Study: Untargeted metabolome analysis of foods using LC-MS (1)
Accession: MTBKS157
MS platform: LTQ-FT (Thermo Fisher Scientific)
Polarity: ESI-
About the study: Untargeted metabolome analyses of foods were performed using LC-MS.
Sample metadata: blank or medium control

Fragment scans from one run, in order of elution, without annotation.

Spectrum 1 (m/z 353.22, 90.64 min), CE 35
| m/z | rel. int. |
|---|---|
| 184.08 | 3 |
| 259.19 | 11 |
| 277.41 | 3 |
| 281.51 | 3 |
| 307.48 | 3 |
| 309.21 | 4 |
| 325.38 | 2 |
| 335.23 | 100 |
| 336.34 | 4 |
| 337.31 | 19 |

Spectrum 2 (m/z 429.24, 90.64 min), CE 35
| m/z | rel. int. |
|---|---|
| 321.45 | 37 |
| 325.39 | 41 |
| 339.39 | 81 |
| 341.31 | 60 |
| 385.05 | 50 |
| 393.25 | 31 |
| 394.06 | 37 |
| 411.01 | 100 |
| 411.62 | 46 |
| 413.41 | 43 |

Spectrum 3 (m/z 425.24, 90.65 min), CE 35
| m/z | rel. int. |
|---|---|
| 311.24 | 14 |
| 353.19 | 40 |
| 363.20 | 10 |
| 371.29 | 18 |
| 381.08 | 36 |
| 382.13 | 16 |
| 398.86 | 11 |
| 407.33 | 100 |
| 408.24 | 14 |
| 410.17 | 11 |

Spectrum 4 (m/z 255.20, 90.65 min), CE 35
| m/z | rel. int. |
|---|---|
| 169.14 | 3 |
| 183.42 | 3 |
| 197.25 | 3 |
| 209.17 | 3 |
| 211.17 | 100 |
| 237.15 | 62 |
| 238.20 | 6 |

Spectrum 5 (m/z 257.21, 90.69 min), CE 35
| m/z | rel. int. |
|---|---|
| 197.20 | 25 |
| 199.15 | 6 |
| 211.23 | 56 |
| 213.08 | 60 |
| 221.02 | 32 |
| 226.99 | 14 |
| 237.29 | 12 |
| 239.11 | 100 |
| 240.02 | 8 |
| 241.09 | 11 |

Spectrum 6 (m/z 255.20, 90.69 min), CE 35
| m/z | rel. int. |
|---|---|
| 197.06 | 3 |
| 211.23 | 100 |
| 237.16 | 71 |
| 237.85 | 4 |

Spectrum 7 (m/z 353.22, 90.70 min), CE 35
| m/z | rel. int. |
|---|---|
| 259.06 | 3 |
| 283.17 | 4 |
| 285.09 | 4 |
| 309.06 | 8 |
| 317.25 | 4 |
| 325.47 | 3 |
| 335.25 | 100 |
| 336.19 | 6 |
| 337.33 | 18 |
| 338.27 | 2 |

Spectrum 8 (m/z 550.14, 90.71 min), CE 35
| m/z | rel. int. |
|---|---|
| 201.85 | 23 |
| 219.89 | 36 |
| 349.36 | 10 |
| 454.31 | 100 |
| 482.36 | 10 |
| 495.96 | 9 |
| 505.46 | 10 |
| 506.49 | 20 |
| 514.38 | 29 |
| 531.85 | 22 |

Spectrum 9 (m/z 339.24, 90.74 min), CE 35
| m/z | rel. int. |
|---|---|
| 183.08 | 34 |
| 184.07 | 6 |
| 196.99 | 4 |
| 245.34 | 4 |
| 271.30 | 8 |
| 281.21 | 4 |
| 295.20 | 12 |
| 321.21 | 100 |
| 322.08 | 3 |
| 323.36 | 44 |

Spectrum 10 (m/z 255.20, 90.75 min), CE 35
| m/z | rel. int. |
|---|---|
| 211.15 | 100 |
| 216.92 | 3 |
| 227.09 | 2 |
| 237.19 | 66 |

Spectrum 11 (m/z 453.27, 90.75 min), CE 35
| m/z | rel. int. |
|---|---|
| 200.76 | 4 |
| 407.38 | 100 |
| 408.22 | 3 |
| 409.40 | 3 |
| 417.34 | 3 |
| 435.28 | 10 |
| 439.40 | 3 |

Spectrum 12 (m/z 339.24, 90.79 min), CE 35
| m/z | rel. int. |
|---|---|
| 183.05 | 36 |
| 197.06 | 3 |
| 245.42 | 4 |
| 271.08 | 20 |
| 277.27 | 5 |
| 295.28 | 5 |
| 321.25 | 100 |
| 322.01 | 4 |
| 323.26 | 38 |
| 339.55 | 3 |

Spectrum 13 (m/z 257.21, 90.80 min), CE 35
| m/z | rel. int. |
|---|---|
| 195.27 | 11 |
| 197.28 | 8 |
| 211.20 | 61 |
| 213.13 | 35 |
| 221.01 | 17 |
| 229.37 | 8 |
| 239.15 | 100 |
| 239.86 | 7 |
| 240.95 | 25 |
| 241.97 | 6 |

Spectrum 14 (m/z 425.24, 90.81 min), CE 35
| m/z | rel. int. |
|---|---|
| 311.24 | 12 |
| 353.27 | 19 |
| 363.24 | 25 |
| 367.11 | 12 |
| 381.29 | 51 |
| 382.19 | 20 |
| 389.34 | 15 |
| 405.99 | 13 |
| 407.25 | 100 |
| 408.16 | 16 |

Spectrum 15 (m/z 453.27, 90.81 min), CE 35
| m/z | rel. int. |
|---|---|
| 200.88 | 3 |
| 371.79 | 2 |
| 407.43 | 100 |
| 435.11 | 10 |

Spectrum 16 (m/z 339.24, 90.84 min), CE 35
| m/z | rel. int. |
|---|---|
| 183.04 | 24 |
| 184.04 | 5 |
| 197.07 | 6 |
| 239.16 | 6 |
| 271.30 | 9 |
| 281.17 | 4 |
| 295.23 | 6 |
| 311.38 | 6 |
| 321.27 | 100 |
| 323.31 | 41 |

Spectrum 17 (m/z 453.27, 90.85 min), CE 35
| m/z | rel. int. |
|---|---|
| 391.36 | 2 |
| 407.32 | 100 |
| 408.41 | 2 |
| 409.38 | 3 |
| 435.11 | 9 |

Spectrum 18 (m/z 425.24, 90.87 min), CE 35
| m/z | rel. int. |
|---|---|
| 336.80 | 16 |
| 337.45 | 15 |
| 340.42 | 13 |
| 363.41 | 22 |
| 371.18 | 27 |
| 379.24 | 52 |
| 389.87 | 14 |
| 405.16 | 13 |
| 407.26 | 100 |
| 408.22 | 28 |

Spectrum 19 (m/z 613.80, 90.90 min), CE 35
| m/z | rel. int. |
|---|---|
| 275.01 | 30 |
| 282.66 | 31 |
| 499.88 | 23 |
| 523.95 | 32 |
| 557.41 | 22 |
| 566.94 | 57 |
| 567.87 | 100 |
| 569.62 | 26 |
| 575.06 | 39 |
| 595.35 | 52 |

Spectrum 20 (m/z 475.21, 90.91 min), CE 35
| m/z | rel. int. |
|---|---|
| 269.32 | 13 |
| 403.20 | 35 |
| 421.21 | 17 |
| 429.33 | 21 |
| 431.04 | 34 |
| 439.38 | 13 |
| 455.11 | 21 |
| 457.19 | 100 |
| 458.19 | 25 |
| 458.91 | 13 |

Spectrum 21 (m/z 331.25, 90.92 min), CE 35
| m/z | rel. int. |
|---|---|
| 239.14 | 6 |
| 251.47 | 16 |
| 268.08 | 8 |
| 268.70 | 7 |
| 269.36 | 9 |
| 285.16 | 15 |
| 295.17 | 21 |
| 311.18 | 9 |
| 313.14 | 100 |
| 314.03 | 9 |

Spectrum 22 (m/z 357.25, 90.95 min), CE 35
| m/z | rel. int. |
|---|---|
| 229.20 | 6 |
| 243.16 | 3 |
| 269.14 | 3 |
| 271.30 | 6 |
| 297.28 | 7 |
| 299.17 | 4 |
| 315.43 | 4 |
| 323.32 | 5 |
| 339.25 | 100 |
| 341.21 | 21 |

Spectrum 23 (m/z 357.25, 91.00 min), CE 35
| m/z | rel. int. |
|---|---|
| 215.11 | 5 |
| 229.17 | 5 |
| 271.14 | 4 |
| 285.36 | 4 |
| 297.31 | 6 |
| 299.22 | 7 |
| 315.17 | 5 |
| 323.30 | 8 |
| 339.37 | 100 |
| 341.23 | 19 |

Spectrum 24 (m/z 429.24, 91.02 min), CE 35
| m/z | rel. int. |
|---|---|
| 339.37 | 100 |
| 341.37 | 60 |
| 343.31 | 38 |
| 355.36 | 16 |
| 357.50 | 17 |
| 383.25 | 15 |
| 385.73 | 26 |
| 411.21 | 55 |
| 412.34 | 21 |
| 413.24 | 36 |

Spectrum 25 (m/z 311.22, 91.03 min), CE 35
| m/z | rel. int. |
|---|---|
| 183.01 | 100 |
| 183.96 | 17 |
| 197.11 | 9 |
| 239.17 | 8 |
| 247.17 | 12 |
| 249.32 | 55 |
| 267.33 | 22 |
| 292.68 | 9 |
| 293.36 | 59 |
| 311.27 | 17 |

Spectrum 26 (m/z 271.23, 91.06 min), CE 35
| m/z | rel. int. |
|---|---|
| 197.11 | 6 |
| 203.24 | 4 |
| 211.29 | 7 |
| 225.14 | 56 |
| 227.04 | 56 |
| 235.20 | 13 |
| 243.04 | 5 |
| 251.33 | 6 |
| 253.22 | 100 |
| 255.34 | 5 |

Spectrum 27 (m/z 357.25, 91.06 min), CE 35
| m/z | rel. int. |
|---|---|
| 245.26 | 5 |
| 257.16 | 4 |
| 271.29 | 4 |
| 285.36 | 8 |
| 299.32 | 4 |
| 313.12 | 6 |
| 315.25 | 4 |
| 323.28 | 8 |
| 339.35 | 100 |
| 341.27 | 18 |

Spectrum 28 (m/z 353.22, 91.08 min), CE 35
| m/z | rel. int. |
|---|---|
| 182.94 | 2 |
| 259.29 | 15 |
| 267.12 | 2 |
| 291.39 | 6 |
| 309.22 | 5 |
| 316.91 | 2 |
| 318.10 | 3 |
| 335.24 | 100 |
| 336.52 | 5 |
| 337.32 | 21 |

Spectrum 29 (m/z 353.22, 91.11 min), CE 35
| m/z | rel. int. |
|---|---|
| 223.11 | 3 |
| 259.18 | 18 |
| 291.34 | 3 |
| 299.45 | 2 |
| 309.33 | 4 |
| 318.20 | 3 |
| 325.47 | 3 |
| 335.24 | 100 |
| 336.30 | 6 |
| 337.34 | 22 |

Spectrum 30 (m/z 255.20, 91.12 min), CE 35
| m/z | rel. int. |
|---|---|
| 193.24 | 5 |
| 211.26 | 100 |
| 227.11 | 2 |
| 237.11 | 49 |
| 238.08 | 3 |
